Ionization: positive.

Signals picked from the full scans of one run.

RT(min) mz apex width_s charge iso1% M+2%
15.22 158.967 2.3e1 8 - - -
15.22 313.909 2.0e1 8 - - -
15.22 602.568 1.7e1 4 - - -
15.22 149.022 1.1e1 5 - - -
15.22 109.519 1.0e1 6 - - -
15.23 552.539 3.7e1 11 - - -
15.23 550.531 3.1e1 4 - - -
15.23 494.815 2.9e1 4 - - -
15.23 447.247 2.6e1 3 - - -
15.23 617.421 2.2e1 5 - - -
15.23 599.407 1.8e1 6 - - -
15.24 606.587 2.8e1 3 - - -
15.24 578.570 2.5e1 4 - - -
15.24 492.450 2.0e1 6 - - -
15.24 861.479 1.1e1 4 - - -
15.25 532.475 1.9e1 7 - - -
15.25 662.654 1.9e1 3 - - -
15.25 700.669 1.3e1 4 - - -
15.25 513.511 9.1e0 8 - - -
15.25 217.097 7.9e0 4 - - -
15.26 590.556 3.4e1 8 - - -
15.26 512.517 2.7e1 8 - - -
15.26 467.283 2.5e1 10 - - -
15.26 636.628 2.0e1 4 - - -
15.26 549.508 1.9e1 4 - - -
15.26 369.287 1.5e1 8 - - -
15.26 597.618 1.4e1 4 - - -
15.26 648.646 2.7e1 12 - - -
15.26 632.602 2.7e1 5 - - -
15.26 527.535 1.8e1 3 - - -
15.26 136.023 1.2e1 7 - - -
15.26 724.679 9.1e0 5 - - -
15.27 467.274 2.3e1 6 - - -
15.27 207.021 1.1e1 5 - - -
15.27 181.990 7.9e0 5 - - -
15.28 578.555 3.5e1 3 - - -
15.28 563.535 1.5e1 5 - - -
15.28 282.903 1.3e1 6 - - -
15.28 128.951 8.1e0 5 - - -
15.29 338.334 2.4e1 10 - - -
15.29 544.484 1.9e1 8 - - -
15.30 554.552 4.2e1 5 - - -
15.30 560.514 2.8e1 4 - - -
15.30 591.246 2.2e1 5 - - -
15.30 650.650 2.0e1 8 - - -
15.30 672.628 2.0e1 8 - - -
15.30 533.490 1.5e1 4 - - -
15.30 442.447 1.4e1 3 - - -
15.31 566.549 3.7e1 7 - - -
15.31 620.608 3.4e1 3 - - -
15.31 156.993 2.2e1 4 - - -
15.31 498.492 2.1e1 6 - - -
15.31 466.420 1.9e1 5 - - -
15.31 670.620 1.3e1 6 - - -
15.31 523.257 9.1e0 4 - - -
15.31 223.992 5.4e1 4 - - -
15.31 245.879 4.0e1 9 - - -
15.31 117.960 3.5e1 6 - - -
15.31 182.187 2.0e1 8 - - -
15.31 537.522 1.8e1 9 - - -
15.31 102.506 1.6e1 5 - - -
15.31 163.993 1.6e1 3 - - -
15.32 522.499 4.0e1 6 - - -
15.32 576.539 3.4e1 13 - - -
15.32 568.577 3.4e1 6 - - -
15.32 569.572 1.6e1 4 - - -
15.32 124.964 1.5e1 8 - - -
15.32 507.468 1.5e1 5 - - -
15.33 564.550 4.4e1 8 1 46 -
15.33 580.571 3.7e1 4 - - -
15.33 429.315 1.4e1 7 - - -
15.33 424.344 1.3e1 4 - - -
15.33 169.979 9.9e0 5 - - -
15.34 101.508 4.2e1 38 - - -
15.34 494.812 2.5e1 5 - - -
15.34 103.960 2.3e1 9 - - -
15.34 609.592 1.7e1 5 - - -
15.34 580.208 1.5e1 4 - - -
15.34 518.486 1.4e1 4 - - -
15.34 895.427 1.0e1 6 - - -
15.35 142.993 4.4e1 7 - - -
15.35 101.012 4.1e1 5 - - -
15.35 578.568 3.5e1 4 - - -
15.35 494.798 3.0e1 5 - - -
15.35 167.987 2.4e1 8 - - -
15.35 658.631 2.2e1 6 - - -
15.35 596.625 1.8e1 6 - - -
15.36 574.526 3.5e1 11 - - -
15.36 562.527 3.5e1 5 - - -
15.36 114.016 2.7e1 30 - - -
15.36 646.620 2.3e1 5 - - -
15.36 505.249 1.9e1 4 - - -
15.36 535.493 1.8e1 5 - - -
15.37 524.519 4.0e1 6 - - -
15.37 140.964 3.3e1 5 - - -
15.37 642.603 1.8e1 8 - - -
15.37 470.483 1.5e1 3 - - -
15.37 113.967 4.1e1 4 - - -
15.37 592.253 3.5e1 5 - - -
15.37 582.583 3.1e1 6 - - -
15.37 241.880 2.9e1 5 - - -
15.37 715.184 2.2e1 12 - - -
15.37 644.609 2.1e1 4 - - -
15.37 584.476 2.1e1 5 - - -
15.38 142.992 4.2e1 5 - - -
15.38 520.476 2.6e1 7 - - -
15.38 137.964 1.7e1 6 - - -
15.38 101.966 1.6e1 5 - - -
15.39 223.989 5.4e1 29 1 23 -
15.39 538.520 3.7e1 6 - - -
15.39 600.413 2.9e1 4 - - -
15.39 546.504 2.8e1 3 - - -
15.40 145.958 5.1e1 14 - - -
15.40 608.607 3.7e1 5 - - -
15.40 576.548 3.2e1 3 - - -
15.40 525.511 2.7e1 6 - - -
15.40 313.904 2.1e1 8 - - -
15.40 856.507 1.9e1 6 - - -
15.40 861.487 1.2e1 6 - - -
15.41 596.612 3.6e1 7 - - -
15.41 117.960 2.4e1 3 - - -
15.41 523.489 1.9e1 4 - - -
15.42 524.509 4.3e1 7 - - -
15.42 338.337 3.2e1 5 - - -
15.42 650.654 2.6e1 2 - - -
15.42 313.908 2.5e1 3 - - -
15.42 532.480 2.4e1 6 - - -
15.42 113.519 1.4e1 18 - - -
15.42 468.442 1.2e1 4 - - -
15.42 625.632 1.2e1 4 - - -
15.42 273.157 8.1e0 4 - - -
15.42 579.578 3.0e1 5 - - -
15.42 146.980 2.7e1 10 - - -
15.42 286.909 1.8e1 3 - - -
15.42 586.534 1.8e1 3 - - -
15.42 207.025 1.3e1 4 - - -
15.43 284.917 3.6e1 4 - - -
15.43 113.966 3.6e1 9 - - -
15.43 560.521 2.8e1 5 - - -
15.43 506.458 1.8e1 4 - - -
15.43 556.464 1.8e1 5 - - -
15.43 633.605 1.5e1 3 - - -
15.43 593.594 1.5e1 3 - - -
15.43 521.496 1.3e1 5 - - -
15.44 562.525 5.1e1 4 - - -
15.44 554.558 4.6e1 6 - - -
15.44 512.513 3.6e1 13 - - -
15.44 496.475 2.8e1 4 - - -
15.44 535.501 2.0e1 5 - - -
15.44 856.528 1.7e1 5 - - -
15.44 690.684 1.4e1 4 - - -
15.44 580.210 1.2e1 5 - - -
15.44 110.517 1.2e1 11 - - -
15.44 689.680 1.2e1 6 - - -
15.44 528.420 1.0e1 3 - - -
15.45 512.503 2.9e1 10 - - -
15.45 498.501 2.6e1 8 - - -
15.45 553.550 2.4e1 7 - - -
15.45 518.478 1.5e1 9 - - -
15.46 245.884 4.0e1 4 - - -
15.46 142.990 3.1e1 6 - - -
15.46 244.885 2.0e1 8 - - -
15.46 117.963 1.9e1 7 - - -
15.46 482.463 1.6e1 3 - - -
15.46 656.600 1.5e1 5 - - -
15.46 101.965 1.4e1 3 - - -
15.46 530.448 1.2e1 9 - - -
15.46 369.299 7.1e0 3 - - -
15.47 622.626 3.9e1 6 - - -
15.48 546.497 2.8e1 5 - - -
15.48 138.980 2.7e1 4 - - -
15.48 631.601 1.6e1 3 - - -
15.48 603.553 1.5e1 4 - - -
15.48 163.988 1.4e1 5 - - -
15.48 105.954 9.8e0 5 - - -
15.48 145.954 3.9e1 9 - - -
15.48 560.507 3.3e1 9 - - -
15.48 600.554 2.9e1 5 - - -
15.48 508.478 2.7e1 5 - - -
15.48 644.605 2.6e1 8 - - -
15.48 651.630 1.7e1 4 - - -
15.48 136.021 1.4e1 9 - - -
15.49 580.569 4.2e1 8 - - -
15.49 522.504 3.8e1 7 - - -
15.49 536.512 3.8e1 7 - - -
15.49 453.783 3.7e1 9 - - -
15.49 583.588 2.1e1 5 - - -
15.49 547.507 1.8e1 5 - - -
15.49 102.128 1.3e1 11 - - -
15.49 102.091 1.1e1 4 - - -
15.50 566.554 4.9e1 8 - - -
15.50 524.515 4.5e1 12 - - -
15.50 562.535 3.9e1 3 - - -
15.50 241.884 2.8e1 5 - - -
15.50 572.504 2.0e1 5 - - -
15.50 183.964 1.4e1 4 - - -
15.50 698.669 1.3e1 4 - - -
15.50 201.979 1.1e1 5 - - -
15.51 548.509 4.1e1 7 - - -
15.51 688.655 1.7e1 4 - - -
15.52 568.573 3.7e1 7 - - -
15.52 604.571 3.4e1 9 - - -
15.52 634.618 3.0e1 4 - - -
15.52 551.522 2.7e1 7 - - -
15.52 605.577 2.2e1 6 - - -
15.52 577.527 2.0e1 4 - - -
15.52 137.968 1.6e1 3 - - -
15.52 466.434 1.4e1 6 - - -
15.52 105.957 8.1e0 7 - - -
15.52 718.720 7.3e0 4 - - -
15.53 632.613 3.3e1 6 - - -
15.53 596.589 2.8e1 5 - - -
15.53 563.536 2.1e1 7 - - -
15.53 619.590 2.1e1 9 - - -
15.53 649.642 2.0e1 4 - - -
15.53 167.985 1.8e1 11 - - -
15.53 619.415 1.0e1 5 - - -
15.53 207.017 8.1e0 6 - - -
15.53 510.502 4.4e1 4 - - -
15.53 592.579 4.1e1 8 1 48 -
15.53 618.582 3.0e1 7 - - -
15.53 532.484 2.5e1 5 - - -
15.53 624.634 2.4e1 6 - - -
15.53 117.959 1.8e1 7 - - -
15.53 492.461 1.2e1 5 - - -
15.54 284.911 3.5e1 15 - - -
15.54 616.579 3.1e1 15 - - -
15.54 651.644 1.9e1 4 - - -
15.54 692.701 1.7e1 6 - - -
15.54 665.668 1.3e1 4 - - -
15.54 112.965 1.0e1 3 - - -
15.54 170.097 8.1e0 3 - - -
15.54 125.970 8.1e0 4 - - -
15.54 526.410 8.1e0 6 - - -
15.55 602.552 3.5e1 8 - - -
15.55 621.622 3.2e1 6 - - -
15.55 245.879 2.8e1 7 - - -
15.55 586.524 2.4e1 4 - - -
15.55 482.465 2.4e1 10 - - -
15.55 676.671 2.1e1 11 - - -
15.55 457.335 1.4e1 6 - - -
15.55 720.700 1.3e1 5 - - -
15.56 622.621 4.0e1 6 - - -
15.56 620.604 4.0e1 4 - - -
15.56 553.551 2.6e1 7 - - -
15.56 600.538 2.3e1 4 - - -
15.56 625.633 2.1e1 5 - - -
15.56 563.525 1.9e1 4 - - -
15.56 663.652 1.5e1 7 - - -
15.56 149.022 1.1e1 5 - - -
15.56 110.522 1.0e1 3 - - -
15.57 608.611 5.0e1 8 - - -
15.57 634.630 4.6e1 13 - - -
15.57 165.988 3.8e1 7 - - -
15.57 534.504 3.6e1 22 - - -
15.57 551.537 2.6e1 6 - - -
15.57 138.980 2.4e1 6 - - -
15.57 611.609 1.8e1 4 - - -
15.57 535.499 1.8e1 10 - - -
15.57 224.987 1.3e1 6 - - -
15.57 178.990 1.2e1 5 - - -
15.57 706.681 1.0e1 4 - - -
15.58 606.583 3.9e1 12 - - -
15.58 630.599 2.7e1 5 - - -
15.58 103.960 2.1e1 5 - - -
15.58 660.642 3.3e1 7 - - -
15.58 158.965 1.9e1 9 - - -
15.58 445.323 1.7e1 4 - - -
15.59 508.481 2.6e1 4 - - -
15.60 536.518 5.0e1 7 - - -
15.60 662.658 3.4e1 14 - - -
15.60 102.132 1.4e1 4 - - -
15.60 500.520 1.4e1 3 - - -
15.61 142.989 3.2e1 8 - - -
15.61 546.496 2.5e1 9 - - -
15.61 569.568 1.4e1 4 - - -
15.61 659.629 1.3e1 4 - - -
15.62 526.526 4.2e1 4 - - -
15.62 610.620 4.0e1 5 - - -
15.62 593.270 3.8e1 3 - - -
15.62 577.550 3.0e1 6 - - -
15.62 661.625 1.6e1 4 - - -
15.63 562.526 5.0e1 13 - - -
15.63 576.544 4.9e1 13 - - -
15.63 498.499 2.5e1 5 - - -
15.63 581.581 2.4e1 8 - - -
15.63 532.475 2.3e1 4 - - -
15.63 539.521 2.2e1 5 - - -
15.63 651.663 2.0e1 3 - - -
15.63 541.221 1.3e1 4 - - -
15.64 636.644 3.6e1 6 1 63 -
15.64 146.984 3.0e1 9 - - -
15.64 617.577 2.0e1 6 - - -
15.64 100.956 1.7e1 11 - - -
15.64 137.965 1.6e1 10 - - -
15.64 701.662 1.5e1 4 - - -
15.64 680.700 1.5e1 4 - - -
15.64 600.409 3.8e1 4 - - -
15.64 540.538 3.7e1 5 - - -
15.64 567.560 3.1e1 14 - - -
15.64 115.964 3.0e1 7 - - -
15.64 635.623 2.6e1 9 - - -
15.64 664.657 2.4e1 6 - - -
15.64 103.957 1.8e1 7 - - -
15.64 140.961 1.6e1 5 - - -
15.64 640.683 1.4e1 5 - - -
15.65 606.592 5.3e1 14 - - -
15.65 574.528 3.7e1 2 - - -
15.65 510.496 3.4e1 6 - - -
15.65 453.792 3.0e1 7 - - -
15.65 530.457 1.4e1 3 - - -
15.65 542.439 9.1e0 4 - - -
15.66 165.992 3.5e1 5 - - -
15.66 185.992 1.5e1 9 - - -
15.66 668.597 1.3e1 3 - - -
15.67 600.537 2.6e1 9 - - -
15.67 589.549 2.2e1 4 - - -
15.67 927.229 2.1e1 7 - - -
15.67 241.892 2.0e1 5 - - -
15.67 335.275 1.3e1 7 - - -
15.67 109.519 1.2e1 14 - - -
15.68 223.992 4.5e1 11 - - -
15.68 507.277 3.5e1 4 - - -
15.68 632.610 3.5e1 3 1 65 -
15.68 630.573 2.8e1 6 - - -
15.68 605.566 2.8e1 5 - - -
15.69 537.510 2.3e1 4 - - -
15.69 561.519 1.8e1 6 - - -
15.69 594.586 5.3e1 13 1 48 -
15.69 520.485 3.7e1 7 - - -
15.69 596.608 3.3e1 8 - - -
15.69 112.086 1.8e1 5 - - -
15.69 413.261 1.3e1 3 - - -
15.70 562.535 4.5e1 4 - - -
15.70 522.490 3.3e1 3 - - -
15.70 676.664 2.6e1 5 - - -
15.70 484.396 2.6e1 3 - - -
15.70 182.190 2.5e1 10 - - -
15.71 496.491 3.3e1 5 - - -
15.71 579.562 2.7e1 7 - - -
15.71 156.990 1.3e1 5 - - -
15.71 712.698 1.1e1 4 - - -
15.71 110.518 1.0e1 6 - - -
15.71 720.722 1.0e1 7 - - -
15.72 385.344 4.6e1 6 - - -
15.72 620.613 4.3e1 3 - - -
15.72 588.542 3.8e1 20 - - -
15.72 117.958 1.3e1 5 - - -
15.73 592.583 4.7e1 6 1 57 -
15.73 186.981 4.2e1 6 - - -
15.73 146.979 3.1e1 14 - - -
15.73 508.487 2.7e1 6 - - -
15.73 429.400 2.5e1 4 - - -
15.73 115.967 2.5e1 13 - - -
15.73 663.451 1.7e1 4 - - -
15.73 504.447 1.5e1 3 - - -
15.74 622.619 4.9e1 3 - - -
15.74 524.506 4.4e1 5 - - -
15.74 602.562 3.4e1 4 - - -
15.74 691.664 1.3e1 4 - - -
15.74 613.525 1.2e1 3 - - -
15.75 113.016 4.8e1 15 - - -
15.75 618.593 3.9e1 3 - - -
15.75 638.638 3.3e1 4 - - -
15.75 142.994 2.8e1 5 - - -
15.75 506.465 2.2e1 3 - - -
15.75 653.672 2.0e1 5 - - -
15.75 575.414 1.4e1 5 - - -
15.75 586.529 2.5e1 5 - - -
15.75 506.456 2.3e1 7 - - -
15.75 443.325 1.6e1 7 - - -
15.76 590.557 5.3e1 3 - - -
15.76 534.489 4.2e1 5 - - -
15.76 574.526 4.1e1 4 - - -
15.76 563.538 2.7e1 11 - - -
15.76 577.543 2.5e1 4 - - -
15.76 704.689 1.7e1 6 - - -
15.77 540.545 4.8e1 21 - - -
15.77 624.637 3.5e1 6 - - -
15.77 598.507 2.1e1 5 - - -
15.77 525.523 2.0e1 3 - - -
15.78 548.508 4.8e1 5 1 53 -
15.78 112.516 4.6e1 5 - - -
15.78 652.652 3.0e1 4 - - -
15.78 142.988 2.7e1 5 - - -
15.78 551.530 2.6e1 9 - - -
15.78 637.640 2.2e1 5 - - -
15.79 674.658 2.7e1 13 - - -
15.79 103.961 2.5e1 11 - - -
15.79 928.217 1.7e1 5 - - -
15.80 243.883 5.3e1 3 1 21 54
15.80 339.346 4.5e1 2 - - -
15.80 510.500 3.7e1 14 - - -
15.80 145.958 3.4e1 9 - - -
15.80 113.966 2.8e1 4 - - -
15.80 507.267 2.6e1 5 - - -
15.80 165.989 2.5e1 12 - - -
15.80 528.427 1.4e1 3 - - -
15.80 170.094 1.0e1 7 - - -
15.80 636.628 4.3e1 7 - - -
